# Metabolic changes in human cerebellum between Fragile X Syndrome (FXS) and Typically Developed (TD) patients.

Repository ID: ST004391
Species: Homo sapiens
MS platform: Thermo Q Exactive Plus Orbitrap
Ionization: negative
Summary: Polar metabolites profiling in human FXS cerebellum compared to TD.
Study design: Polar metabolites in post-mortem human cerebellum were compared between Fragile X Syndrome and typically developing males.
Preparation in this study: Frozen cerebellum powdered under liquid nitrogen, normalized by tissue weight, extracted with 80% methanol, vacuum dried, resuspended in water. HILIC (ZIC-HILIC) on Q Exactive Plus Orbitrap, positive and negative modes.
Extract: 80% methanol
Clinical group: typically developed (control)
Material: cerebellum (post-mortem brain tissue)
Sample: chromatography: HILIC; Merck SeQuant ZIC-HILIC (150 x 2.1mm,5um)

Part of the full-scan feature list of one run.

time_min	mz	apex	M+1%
5.54	210.078	4.5e4	-
5.54	201.077	4.2e4	-
5.54	214.073	4.0e4	-
5.54	280.079	3.9e4	-
5.54	208.072	3.8e4	-
5.54	228.089	3.2e4	-
5.54	230.105	3.1e4	-
5.54	203.093	2.8e4	-
5.54	108.055	2.8e4	-
5.54	255.100	2.5e4	-
5.54	241.084	2.5e4	-
5.54	243.100	2.3e4	-
5.54	152.071	2.3e4	-
5.54	227.105	2.3e4	-
5.57	196.072	7.2e4	-
5.57	318.010	3.0e4	-
5.57	116.923	2.8e4	-
5.57	199.097	2.5e4	-
5.57	164.082	2.3e4	-
5.59	230.012	6.6e4	-
5.59	330.069	3.0e4	-
5.60	315.050	4.0e4	-
5.60	289.056	3.5e4	33
5.62	322.115	4.3e4	-
5.62	186.022	4.2e4	-
5.62	172.142	2.9e4	-
5.64	225.966	1.3e5	-
5.64	119.034	1.0e5	-
5.64	155.009	8.0e4	-
5.64	129.031	7.9e4	-
5.64	257.078	5.9e4	-
5.64	237.092	4.8e4	-
5.64	396.116	4.2e4	28
5.64	317.079	3.1e4	-
5.64	418.098	2.8e4	-
5.64	295.034	2.3e4	-
5.64	201.965	2.3e4	-
5.64	247.093	3.5e4	-
5.66	150.016	1.9e5	-
5.66	176.056	1.6e5	-
5.66	75.007	1.3e5	-
5.66	267.953	7.2e4	14
5.66	209.949	6.5e4	-
5.66	113.060	3.5e4	-
5.66	72.008	2.7e4	-
5.66	205.983	2.3e4	-
5.67	339.123	6.2e4	-
5.69	213.012	2.0e5	-
5.69	103.039	1.5e5	-
5.69	279.060	1.3e5	11
5.69	178.071	9.7e4	-
5.69	190.009	5.5e4	-
5.69	165.990	5.2e4	-
5.69	245.945	3.9e4	-
5.69	230.114	3.2e4	-
5.69	275.982	2.6e4	-
5.71	116.071	1.1e5	-
5.71	283.927	2.8e4	-
5.71	126.904	2.7e4	-
5.74	99.925	1.2e5	-
5.74	128.041	7.6e4	-
5.74	320.062	2.9e4	-
5.74	299.068	2.8e4	-
5.74	199.097	2.8e4	-
5.74	333.006	2.6e4	-
5.76	84.008	2.1e5	-
5.76	115.920	1.8e5	-
5.76	203.979	6.9e4	-
5.76	265.964	4.4e4	-
5.76	101.932	3.4e4	-
5.76	97.028	3.1e4	-
5.76	116.920	2.5e4	-
5.76	207.139	2.3e4	-
5.76	133.065	2.3e4	-
5.77	283.069	4.6e4	-
5.79	121.028	2.1e5	-
5.79	92.024	1.7e5	-
5.79	136.051	1.7e5	-
5.79	131.035	1.6e5	-
5.79	186.078	1.4e5	-
5.79	247.969	1.3e5	-
5.79	122.035	1.3e5	-
5.79	82.028	1.3e5	-
5.79	121.051	1.2e5	-
5.79	130.040	1.1e5	-
5.79	133.051	1.1e5	-
5.79	118.040	1.1e5	-
5.79	121.040	1.1e5	-
5.79	175.062	1.0e5	-
5.79	124.050	9.1e4	-
5.79	95.024	8.7e4	-
5.79	233.021	8.6e4	-
5.79	110.035	8.1e4	-
5.79	189.078	7.9e4	-
5.79	138.066	7.0e4	-
5.79	198.078	6.6e4	-
5.79	202.073	6.4e4	-
5.79	187.062	6.0e4	-
5.79	134.071	5.9e4	-
5.79	108.019	5.7e4	-
